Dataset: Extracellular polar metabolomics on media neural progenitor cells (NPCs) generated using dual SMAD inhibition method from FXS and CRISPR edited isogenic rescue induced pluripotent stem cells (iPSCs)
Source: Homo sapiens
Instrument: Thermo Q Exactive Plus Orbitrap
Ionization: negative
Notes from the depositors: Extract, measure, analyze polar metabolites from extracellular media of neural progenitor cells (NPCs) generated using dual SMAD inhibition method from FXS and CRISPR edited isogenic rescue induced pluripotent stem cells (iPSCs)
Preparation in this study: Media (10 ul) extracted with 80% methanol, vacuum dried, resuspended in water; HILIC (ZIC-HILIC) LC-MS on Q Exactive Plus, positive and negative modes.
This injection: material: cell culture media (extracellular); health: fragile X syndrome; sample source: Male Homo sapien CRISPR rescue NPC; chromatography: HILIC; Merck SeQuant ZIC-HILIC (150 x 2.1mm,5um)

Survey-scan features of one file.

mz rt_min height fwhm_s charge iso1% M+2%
133.051 11.58 4.2e5 6 - - -
172.969 11.60 1.2e5 7 - - -
134.972 11.62 1.3e5 85 - - -
76.003 11.65 1.4e5 6 - - -
94.003 11.65 1.4e5 17 - - -
115.029 11.65 8.5e4 6 - - -
95.012 11.65 7.6e4 12 - - -
165.066 11.65 7.4e4 7 - - -
126.019 11.65 6.2e4 49 - - -
120.995 11.65 6.0e4 6 - - -
137.071 11.65 5.9e4 9 - - -
153.066 11.65 5.6e4 9 - - -
94.976 11.67 1.4e5 6 - - -
172.969 11.67 1.1e5 7 - - -
94.985 11.67 6.7e4 12 - - -
94.974 11.70 9.1e4 17 - - -
133.051 11.72 4.2e5 12 - - -
237.871 11.82 3.6e5 15 - - -
242.873 11.82 2.1e5 14 - - -
74.992 11.82 2.0e5 87 - - -
236.870 11.82 2.0e5 16 - - -
314.848 11.82 6.4e4 19 - - -
238.870 11.84 3.7e5 16 - - -
234.872 11.84 3.2e5 16 - - -
318.848 11.84 1.6e5 14 - - -
312.850 11.84 1.0e5 16 - - -
315.849 11.84 1.0e5 13 - - -
95.012 11.84 7.1e4 13 - - -
320.851 11.84 5.6e4 17 - - -
316.848 11.85 1.1e5 16 - - -
240.871 11.87 5.5e5 14 - - -
239.871 11.87 2.0e5 14 - - -
94.976 11.87 1.6e5 9 - - -
172.949 11.87 1.4e5 29 - - -
172.969 11.87 1.2e5 6 - - -
199.073 11.87 8.6e4 55 - - -
212.937 11.87 7.1e4 58 - - -
317.849 11.87 6.8e4 17 - - -
94.982 11.89 1.7e5 13 - - -
109.941 11.89 6.7e4 48 - - -
